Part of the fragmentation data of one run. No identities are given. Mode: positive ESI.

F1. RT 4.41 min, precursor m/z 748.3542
104.051 (10), 129.100 (13), 136.073 (9), 183.146 (57), 185.089 (15), 203.099 (15), 205.093 (15), 211.140 (50), 212.141 (11), 314.109 (8), 316.124 (15), 318.175 (23), 342.177 (11), 415.225 (100), 416.228 (28), 431.186 (11), 546.263 (14), 748.353 (11)

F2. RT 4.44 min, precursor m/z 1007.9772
129.100 (6), 183.146 (17), 211.139 (30), 212.098 (12), 318.174 (7), 325.180 (13), 326.183 (4), 415.224 (50), 416.228 (14), 422.232 (6), 535.309 (7), 546.260 (7), 845.394 (5), 905.932 (5), 906.427 (4), 950.934 (4), 951.434 (7), 1007.977 (100)

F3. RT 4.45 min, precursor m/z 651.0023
70.065 (8), 120.078 (100), 121.081 (10), 129.100 (13), 141.099 (16), 169.093 (21), 186.119 (8), 199.103 (16), 217.128 (34), 219.144 (88), 220.147 (15), 227.097 (37), 245.123 (16), 247.138 (45), 248.142 (8), 318.173 (7), 326.163 (20), 545.281 (7)

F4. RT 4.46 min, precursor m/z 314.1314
89.038 (3), 91.053 (5), 93.067 (5), 103.053 (8), 105.035 (4), 117.032 (13), 121.062 (75), 122.065 (6), 142.077 (2), 145.025 (96), 146.027 (8), 149.057 (32), 150.060 (3), 162.027 (3), 177.051 (100), 178.053 (10), 194.080 (2), 314.130 (8)

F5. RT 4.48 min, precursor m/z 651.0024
120.078 (100), 121.082 (9), 129.099 (23), 136.072 (8), 141.100 (15), 169.093 (19), 199.103 (16), 217.128 (34), 219.144 (87), 220.147 (14), 227.097 (35), 243.128 (6), 245.123 (19), 247.139 (44), 248.143 (8), 318.173 (8), 326.164 (24), 471.211 (7)

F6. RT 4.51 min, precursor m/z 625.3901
86.096 (4), 175.116 (2), 197.125 (3), 253.161 (5), 271.171 (8), 338.200 (2), 393.962 (2), 455.976 (2), 475.983 (3), 477.979 (4), 512.309 (27), 513.311 (7), 539.995 (11), 558.005 (4), 622.016 (100), 623.019 (25), 625.390 (94)

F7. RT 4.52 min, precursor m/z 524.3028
86.096 (11), 119.047 (5), 129.063 (5), 136.073 (100), 137.076 (9), 214.150 (4), 240.094 (7), 249.154 (28), 250.160 (5), 253.162 (5), 258.104 (12), 271.171 (8), 277.149 (9), 288.198 (9), 353.175 (4), 371.185 (8), 401.280 (11), 514.360 (8)

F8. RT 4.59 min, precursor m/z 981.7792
145.048 (6), 159.090 (8), 183.148 (30), 188.069 (24), 205.095 (24), 211.142 (28), 212.101 (11), 318.180 (10), 415.230 (100), 416.233 (25), 546.268 (6), 605.251 (8), 690.337 (5), 718.333 (17), 719.340 (6), 826.356 (7), 929.428 (10), 930.430 (5)

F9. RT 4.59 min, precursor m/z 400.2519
70.066 (7), 86.095 (7), 112.086 (10), 115.085 (7), 130.085 (6), 175.117 (6), 183.148 (8), 223.153 (6), 228.124 (9), 251.147 (8), 269.157 (6), 271.172 (8), 287.168 (100), 288.172 (14), 295.199 (8), 341.205 (21), 398.337 (11), 400.251 (40)

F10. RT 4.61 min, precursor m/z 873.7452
70.066 (11), 159.091 (17), 183.148 (55), 188.069 (77), 205.096 (51), 211.142 (42), 212.101 (21), 318.179 (22), 415.230 (100), 416.234 (29), 513.745 (10), 534.214 (19), 605.252 (29), 647.298 (10), 690.342 (18), 700.325 (10), 718.335 (61), 719.338 (25)

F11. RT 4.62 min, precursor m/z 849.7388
70.066 (18), 129.101 (17), 159.091 (25), 183.148 (74), 188.069 (100), 189.073 (15), 205.095 (60), 211.142 (46), 212.102 (37), 318.179 (22), 415.230 (87), 416.234 (27), 534.214 (29), 605.251 (35), 647.297 (17), 690.340 (23), 718.333 (76), 719.339 (30)

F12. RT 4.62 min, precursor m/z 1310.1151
211.143 (4), 415.231 (20), 416.233 (5), 534.215 (4), 546.270 (3), 605.251 (11), 606.254 (3), 647.300 (3), 690.340 (7), 691.342 (3), 700.325 (3), 718.335 (20), 719.337 (7), 929.428 (4), 1102.503 (3), 1103.003 (3), 1207.570 (2), 1310.114 (100)

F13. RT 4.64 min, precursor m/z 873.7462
70.066 (12), 159.091 (21), 183.148 (56), 188.069 (78), 205.096 (53), 211.143 (42), 212.101 (24), 318.179 (18), 415.231 (100), 416.234 (26), 465.220 (12), 513.744 (11), 534.216 (20), 605.251 (31), 606.256 (10), 690.340 (20), 718.335 (62), 719.338 (22)

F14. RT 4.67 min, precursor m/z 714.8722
136.075 (30), 271.106 (93), 288.202 (27), 299.101 (50), 301.117 (65), 311.101 (24), 329.111 (40), 401.285 (29), 514.367 (27), 591.824 (100), 592.327 (72), 592.828 (28), 597.827 (18), 598.326 (17), 606.831 (77), 607.333 (70), 607.834 (28), 642.424 (40)

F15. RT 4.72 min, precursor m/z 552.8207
86.097 (22), 136.075 (94), 137.079 (8), 193.096 (100), 194.099 (13), 215.138 (12), 221.091 (32), 240.096 (9), 243.133 (11), 253.165 (9), 258.107 (17), 271.175 (14), 288.201 (22), 334.174 (9), 371.190 (18), 401.284 (23), 514.368 (20), 529.344 (9)

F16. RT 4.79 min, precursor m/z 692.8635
120.080 (81), 217.133 (16), 227.101 (41), 245.128 (17), 267.148 (100), 268.152 (25), 279.036 (24), 295.143 (100), 296.146 (21), 326.168 (32), 351.202 (18), 393.069 (13), 394.210 (32), 460.742 (11), 471.221 (11), 629.121 (34), 676.363 (36), 677.363 (15)

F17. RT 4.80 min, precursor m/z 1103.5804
370.138 (17), 400.148 (24), 441.304 (31), 499.179 (32), 511.180 (16), 529.189 (50), 730.947 (16), 941.026 (15), 980.033 (37), 980.534 (39), 981.036 (22), 995.038 (98), 995.539 (100), 996.041 (60), 996.544 (27), 1094.075 (18), 1094.575 (18), 1103.580 (27)

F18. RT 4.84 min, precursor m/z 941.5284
136.075 (26), 181.096 (17), 211.143 (10), 231.169 (11), 292.127 (53), 421.169 (47), 422.172 (10), 441.304 (20), 615.866 (10), 617.289 (11), 730.371 (17), 730.947 (18), 731.448 (14), 825.947 (17), 826.448 (14), 882.489 (14), 882.989 (13), 941.529 (100)

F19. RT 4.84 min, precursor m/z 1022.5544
370.138 (29), 400.147 (45), 441.305 (52), 499.180 (58), 511.178 (26), 529.190 (71), 730.948 (33), 941.029 (43), 941.529 (51), 980.033 (37), 980.534 (41), 981.037 (27), 995.037 (100), 995.538 (96), 996.040 (71), 996.544 (34), 1013.548 (33), 1022.555 (33)

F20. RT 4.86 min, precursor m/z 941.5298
136.075 (35), 181.096 (22), 211.143 (12), 231.169 (13), 292.127 (64), 421.169 (54), 422.172 (11), 441.304 (23), 615.867 (13), 617.288 (13), 730.372 (19), 730.947 (21), 731.448 (16), 825.947 (19), 826.450 (16), 882.489 (14), 882.990 (14), 941.529 (100)

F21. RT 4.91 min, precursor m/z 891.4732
197.127 (19), 199.107 (19), 227.101 (54), 230.112 (41), 296.195 (38), 326.170 (38), 331.160 (35), 395.262 (19), 455.262 (21), 475.219 (72), 476.221 (21), 496.310 (19), 583.320 (70), 584.323 (25), 626.348 (38), 707.403 (40), 725.414 (100), 726.418 (38)

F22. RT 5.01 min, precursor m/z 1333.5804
105.018 (24), 127.038 (28), 129.054 (23), 145.048 (38), 147.064 (32), 213.038 (24), 231.048 (51), 249.058 (100), 255.085 (22), 271.239 (21), 273.096 (21), 293.119 (26), 309.115 (31), 341.082 (26), 359.096 (42), 377.105 (31), 395.115 (73), 411.109 (27)

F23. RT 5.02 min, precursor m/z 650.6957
86.097 (28), 136.075 (100), 197.128 (17), 258.108 (16), 271.175 (24), 288.201 (35), 359.696 (20), 401.285 (52), 402.204 (21), 469.737 (36), 470.236 (41), 483.734 (22), 514.368 (49), 617.336 (28), 617.673 (39), 618.008 (28), 642.425 (79), 643.427 (31)

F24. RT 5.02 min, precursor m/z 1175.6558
136.076 (53), 197.127 (52), 231.169 (71), 428.284 (62), 441.303 (81), 730.946 (88), 731.446 (82), 815.782 (60), 864.805 (50), 902.497 (63), 902.832 (51), 1079.908 (49), 1080.244 (82), 1080.578 (85), 1080.914 (50), 1094.666 (50), 1151.683 (100), 1152.687 (64)

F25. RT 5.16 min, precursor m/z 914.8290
199.106 (21), 226.117 (28), 227.102 (73), 249.124 (21), 296.195 (20), 326.167 (48), 340.159 (42), 342.179 (27), 453.241 (52), 455.261 (37), 475.218 (100), 476.221 (26), 583.320 (100), 584.321 (34), 635.347 (26), 638.347 (32), 653.356 (79), 654.361 (29)

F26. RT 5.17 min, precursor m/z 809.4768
120.080 (5), 167.117 (3), 195.111 (5), 211.141 (4), 217.132 (5), 245.124 (7), 279.167 (4), 308.194 (4), 342.180 (8), 360.189 (3), 376.221 (13), 473.272 (100), 474.276 (35), 475.282 (7), 573.348 (3), 638.341 (5), 751.424 (7), 752.429 (3)

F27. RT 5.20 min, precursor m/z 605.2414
85.029 (7), 109.100 (5), 129.053 (5), 161.132 (5), 219.017 (11), 237.027 (12), 261.025 (25), 279.036 (100), 280.036 (10), 297.045 (5), 307.032 (5), 321.047 (25), 335.061 (19), 363.058 (5), 389.038 (21), 407.049 (6), 425.056 (5), 489.250 (8)

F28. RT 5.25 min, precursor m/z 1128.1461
233.163 (17), 261.158 (49), 262.161 (10), 292.127 (14), 374.241 (47), 405.209 (13), 421.170 (16), 441.304 (28), 509.307 (10), 537.303 (14), 665.361 (17), 794.402 (47), 795.406 (19), 1012.563 (11), 1013.063 (11), 1094.664 (11), 1103.604 (10), 1128.145 (100)

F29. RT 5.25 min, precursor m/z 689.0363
86.096 (10), 136.075 (28), 142.085 (16), 187.106 (100), 188.110 (10), 215.102 (9), 288.201 (10), 401.284 (14), 402.203 (9), 469.738 (13), 470.237 (10), 483.735 (7), 514.367 (13), 617.337 (14), 617.674 (20), 618.006 (15), 642.426 (23), 643.428 (9)

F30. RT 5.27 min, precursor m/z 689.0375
86.096 (8), 127.086 (7), 136.075 (30), 142.087 (15), 187.106 (100), 188.110 (10), 215.101 (12), 288.199 (10), 401.286 (18), 469.734 (10), 470.241 (9), 483.730 (7), 514.367 (16), 617.340 (17), 617.672 (13), 618.008 (12), 642.424 (25), 643.425 (9)

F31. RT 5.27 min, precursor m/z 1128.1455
120.080 (22), 136.075 (16), 205.069 (25), 211.144 (18), 233.164 (23), 258.107 (16), 261.158 (75), 292.128 (21), 374.243 (65), 405.210 (21), 421.169 (26), 441.304 (48), 534.252 (18), 537.304 (20), 665.361 (24), 794.403 (56), 795.403 (23), 1128.145 (100)

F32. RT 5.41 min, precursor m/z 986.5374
86.097 (35), 136.075 (100), 169.132 (58), 197.127 (46), 211.142 (37), 231.169 (72), 258.106 (55), 292.127 (68), 310.209 (39), 367.229 (30), 421.169 (54), 441.303 (66), 538.785 (37), 620.311 (30), 730.945 (70), 731.448 (60), 748.862 (38), 909.446 (32)

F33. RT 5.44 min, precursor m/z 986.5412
86.098 (41), 120.081 (39), 136.074 (100), 169.132 (51), 197.128 (50), 211.143 (30), 227.103 (33), 231.169 (53), 258.107 (55), 292.127 (42), 326.169 (49), 421.169 (39), 441.303 (47), 475.218 (55), 583.318 (42), 615.864 (30), 730.948 (45), 909.447 (30)

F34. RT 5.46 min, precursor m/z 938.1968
136.075 (81), 169.133 (65), 183.148 (45), 197.127 (55), 211.142 (43), 231.168 (100), 258.107 (45), 292.127 (57), 339.200 (42), 410.239 (39), 441.304 (58), 541.275 (44), 615.868 (38), 667.839 (56), 730.946 (41), 731.450 (40), 801.426 (60), 914.509 (78)

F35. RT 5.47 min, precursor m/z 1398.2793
339.200 (9), 410.237 (8), 441.304 (9), 470.240 (11), 541.276 (17), 557.305 (7), 670.386 (8), 688.344 (16), 783.469 (6), 801.427 (18), 802.431 (9), 914.509 (17), 915.511 (9), 1077.572 (7), 1151.683 (9), 1334.671 (8), 1335.672 (6), 1398.279 (100)

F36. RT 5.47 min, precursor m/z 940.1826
136.075 (87), 169.133 (67), 183.148 (47), 197.127 (47), 211.143 (48), 231.168 (100), 258.106 (49), 292.127 (50), 342.182 (41), 441.303 (57), 667.838 (57), 668.341 (55), 730.945 (46), 731.448 (48), 801.427 (54), 914.509 (83), 915.511 (41), 940.181 (46)

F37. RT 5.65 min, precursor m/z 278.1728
117.033 (21), 122.036 (7), 131.046 (5), 134.036 (3), 135.042 (4), 136.052 (5), 137.058 (74), 138.062 (3), 144.140 (3), 145.027 (89), 146.028 (7), 149.059 (19), 163.036 (3), 177.053 (100), 178.057 (9), 179.057 (3), 189.053 (14), 278.173 (10)

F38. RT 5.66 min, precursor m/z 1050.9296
127.038 (10), 145.049 (36), 163.059 (28), 169.048 (8), 187.059 (17), 187.143 (9), 189.163 (8), 205.069 (100), 206.074 (8), 249.058 (14), 277.144 (14), 279.038 (7), 295.150 (7), 325.110 (59), 367.124 (17), 429.264 (10), 629.117 (53), 630.120 (12)

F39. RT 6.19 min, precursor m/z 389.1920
143.084 (5), 153.070 (4), 155.084 (9), 156.091 (5), 157.100 (11), 168.092 (20), 170.107 (7), 173.095 (9), 173.131 (7), 183.115 (100), 184.119 (17), 185.129 (4), 196.087 (10), 201.126 (9), 211.110 (29), 212.113 (6), 229.120 (24), 230.123 (4)

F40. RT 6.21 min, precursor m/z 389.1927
133.099 (4), 143.082 (6), 145.099 (5), 155.084 (6), 156.094 (5), 157.100 (11), 168.092 (22), 170.106 (6), 173.096 (7), 173.132 (5), 183.115 (100), 184.120 (17), 193.100 (5), 196.087 (8), 201.128 (7), 211.111 (21), 212.115 (5), 229.119 (17)

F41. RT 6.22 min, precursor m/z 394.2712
105.072 (11), 133.100 (100), 134.105 (17), 334.257 (5), 392.285 (6), 394.274 (18)

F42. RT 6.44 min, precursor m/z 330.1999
105.034 (5), 122.035 (13), 123.040 (5), 137.059 (100), 138.062 (27), 139.065 (3), 149.057 (10), 210.113 (6), 228.125 (20), 229.128 (8), 246.133 (47), 247.139 (16), 250.130 (4), 264.144 (40), 265.151 (21), 266.147 (4), 268.139 (3), 330.199 (31)

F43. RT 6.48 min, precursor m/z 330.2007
103.053 (20), 105.033 (14), 131.048 (84), 132.051 (9), 137.058 (10), 138.061 (5), 141.069 (7), 142.077 (24), 143.082 (13), 149.059 (67), 157.100 (100), 158.103 (17), 163.075 (17), 185.130 (21), 186.140 (5), 211.129 (8), 246.134 (5), 330.201 (13)

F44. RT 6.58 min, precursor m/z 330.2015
83.048 (9), 91.052 (5), 95.084 (4), 105.034 (29), 107.087 (4), 125.096 (51), 137.059 (5), 149.059 (100), 150.063 (7), 211.130 (4), 301.165 (6)

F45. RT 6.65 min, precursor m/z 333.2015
105.032 (26), 149.059 (100), 150.063 (17), 215.097 (4), 225.039 (5), 333.199 (27)

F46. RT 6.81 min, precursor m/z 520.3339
86.096 (3), 104.107 (20), 124.999 (6), 184.071 (100), 185.075 (7), 258.107 (3), 337.270 (4), 502.324 (5), 520.334 (27)

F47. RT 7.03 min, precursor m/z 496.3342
86.097 (4), 104.106 (21), 124.999 (7), 184.072 (100), 185.074 (7), 258.106 (4), 313.269 (5), 478.323 (4), 496.333 (20)

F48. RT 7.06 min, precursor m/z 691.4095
123.041 (7), 189.161 (3), 217.156 (5), 235.167 (5), 236.170 (2), 257.148 (85), 258.152 (15), 275.159 (17), 276.161 (3), 357.199 (100), 358.202 (25), 359.206 (3), 391.174 (2)

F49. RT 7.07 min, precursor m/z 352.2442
105.069 (22), 107.084 (19), 119.084 (83), 121.100 (47), 133.100 (70), 145.099 (20), 147.115 (44), 149.131 (18), 157.099 (35), 161.094 (27), 175.110 (33), 175.146 (60), 177.126 (30), 189.162 (100), 199.146 (21), 207.172 (19), 217.156 (98), 235.166 (53)

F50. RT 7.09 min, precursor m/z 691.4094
123.040 (10), 175.146 (2), 189.162 (5), 217.158 (6), 235.167 (8), 257.148 (98), 258.151 (18), 275.159 (21), 276.163 (4), 357.200 (100), 358.202 (24), 359.212 (7)

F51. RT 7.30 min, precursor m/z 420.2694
117.034 (2), 145.026 (31), 146.029 (4), 149.057 (3), 177.053 (100), 178.056 (17), 248.126 (8), 266.134 (2), 321.139 (4), 351.183 (3), 369.194 (6), 370.195 (2)

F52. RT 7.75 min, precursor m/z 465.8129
89.061 (10), 133.086 (27), 177.110 (14), 283.172 (7), 357.231 (5), 463.298 (100), 464.302 (32)

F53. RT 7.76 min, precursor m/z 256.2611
85.102 (2), 88.077 (5), 102.090 (3), 116.106 (2), 130.124 (2), 135.115 (2), 158.153 (2), 172.168 (63), 173.171 (5), 174.174 (2), 186.185 (3), 214.212 (2), 256.260 (100)

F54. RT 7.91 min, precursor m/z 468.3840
89.060 (67), 133.084 (100), 177.108 (32), 213.224 (14), 221.139 (10), 239.146 (14), 283.178 (18), 466.529 (22)

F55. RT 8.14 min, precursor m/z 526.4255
89.059 (47), 90.060 (3), 117.093 (3), 133.085 (100), 134.088 (8), 177.111 (21), 184.213 (3), 221.133 (6), 239.147 (4), 283.173 (9), 327.197 (45), 328.201 (10), 509.398 (4), 523.597 (3)

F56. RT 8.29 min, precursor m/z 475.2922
251.044 (69), 252.048 (11), 269.058 (3), 299.062 (4), 307.105 (95), 308.108 (19), 309.113 (3), 325.121 (4), 363.094 (4), 363.168 (100), 364.171 (25), 365.174 (3), 419.225 (5)

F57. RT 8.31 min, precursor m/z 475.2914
251.044 (100), 252.048 (15), 307.106 (97), 308.111 (21), 309.109 (4), 363.170 (88), 364.172 (20), 419.228 (5), 420.231 (4)

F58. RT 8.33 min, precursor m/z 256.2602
88.076 (10), 102.090 (12), 116.108 (3), 130.120 (4), 163.024 (4), 256.261 (100)

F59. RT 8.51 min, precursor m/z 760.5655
89.060 (5), 127.145 (4), 131.066 (3), 133.085 (13), 177.109 (14), 184.071 (100), 185.072 (4), 241.253 (3), 265.159 (3), 285.276 (4), 393.260 (6), 573.478 (3), 575.496 (3), 743.550 (6), 744.543 (3), 760.566 (14)

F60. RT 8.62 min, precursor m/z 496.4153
85.104 (4), 89.060 (26), 133.085 (25), 177.108 (10), 195.122 (4), 239.137 (4), 242.284 (4), 283.173 (9), 479.377 (6), 480.394 (4), 494.558 (100)

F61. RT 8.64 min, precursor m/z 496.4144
85.099 (3), 89.058 (7), 133.086 (10), 283.172 (4), 479.387 (4), 494.559 (100)

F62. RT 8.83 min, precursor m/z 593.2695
365.102 (4), 533.245 (17), 534.247 (5), 591.254 (5), 591.383 (4), 593.271 (100)

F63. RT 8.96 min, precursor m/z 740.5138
306.275 (100), 307.278 (25), 308.281 (3), 337.269 (27), 338.272 (7)

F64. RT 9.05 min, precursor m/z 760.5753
184.071 (100), 185.076 (6), 306.276 (10), 307.279 (2), 337.268 (5), 426.231 (4), 457.225 (25), 458.230 (5), 760.574 (8)

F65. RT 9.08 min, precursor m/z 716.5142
123.115 (4), 135.114 (5), 149.131 (4), 184.072 (4), 219.209 (3), 237.217 (5), 265.251 (5), 280.259 (6), 304.260 (29), 305.258 (5), 306.275 (7), 308.289 (5), 313.272 (5), 573.482 (4), 575.496 (100), 576.501 (51), 577.501 (14), 578.527 (5)

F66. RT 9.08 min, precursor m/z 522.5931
203.049 (4), 270.315 (7), 520.573 (5), 522.590 (100)

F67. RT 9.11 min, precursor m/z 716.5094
95.084 (4), 109.099 (3), 135.116 (3), 219.206 (3), 237.218 (7), 265.250 (9), 280.260 (5), 281.261 (2), 304.259 (19), 305.266 (4), 306.278 (3), 308.289 (6), 311.254 (3), 339.285 (6), 575.497 (100), 576.499 (40), 577.503 (9), 578.506 (3)

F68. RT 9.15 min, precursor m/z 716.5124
83.084 (2), 109.098 (3), 111.118 (2), 121.101 (3), 135.114 (4), 237.218 (4), 247.240 (4), 265.250 (5), 280.260 (9), 304.260 (23), 305.259 (3), 306.274 (4), 308.288 (4), 311.254 (4), 339.285 (5), 575.496 (100), 576.499 (52), 577.505 (12)

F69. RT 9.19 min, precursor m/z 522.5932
382.338 (3), 520.581 (4), 522.590 (100)

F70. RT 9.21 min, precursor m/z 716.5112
109.100 (3), 121.100 (3), 135.117 (2), 237.219 (3), 265.247 (5), 280.258 (3), 304.261 (15), 305.261 (3), 306.274 (4), 308.286 (3), 311.255 (3), 339.288 (3), 575.496 (100), 576.500 (45), 577.504 (9), 578.503 (2)

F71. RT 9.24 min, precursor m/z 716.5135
95.085 (2), 109.100 (2), 121.101 (2), 237.217 (3), 265.248 (4), 304.261 (9), 305.263 (3), 306.275 (3), 308.289 (3), 339.287 (3), 575.496 (100), 576.501 (44), 577.505 (11)

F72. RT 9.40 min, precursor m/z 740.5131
164.007 (3), 306.275 (100), 307.279 (22), 308.286 (3), 337.270 (5), 575.499 (2), 601.510 (22), 602.513 (10)

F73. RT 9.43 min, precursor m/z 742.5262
265.248 (2), 306.275 (100), 307.278 (22), 308.285 (3), 337.270 (5), 601.510 (43), 602.514 (21), 603.516 (5)

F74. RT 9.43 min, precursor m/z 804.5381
86.095 (6), 146.980 (74), 164.989 (6), 184.071 (28), 263.231 (3), 465.233 (7), 502.322 (4), 599.497 (25), 600.498 (11), 601.504 (4), 621.477 (79), 622.479 (29), 623.481 (8), 745.466 (65), 746.471 (30), 747.473 (7), 802.537 (3), 804.539 (100)

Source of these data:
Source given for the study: food metagenome
Instrument: maXis
Preparation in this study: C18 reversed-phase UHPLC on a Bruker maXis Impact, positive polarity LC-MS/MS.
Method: maXis Impact C18 RP-UHPLC positive mode
Setting: food
Material: home made stuffed peppers (cumin, salt, pepper, creamcheese, chedar cheese, mozerella cheese, bacon, jalipino peppers)
Study: GFOP CMI workshop test data
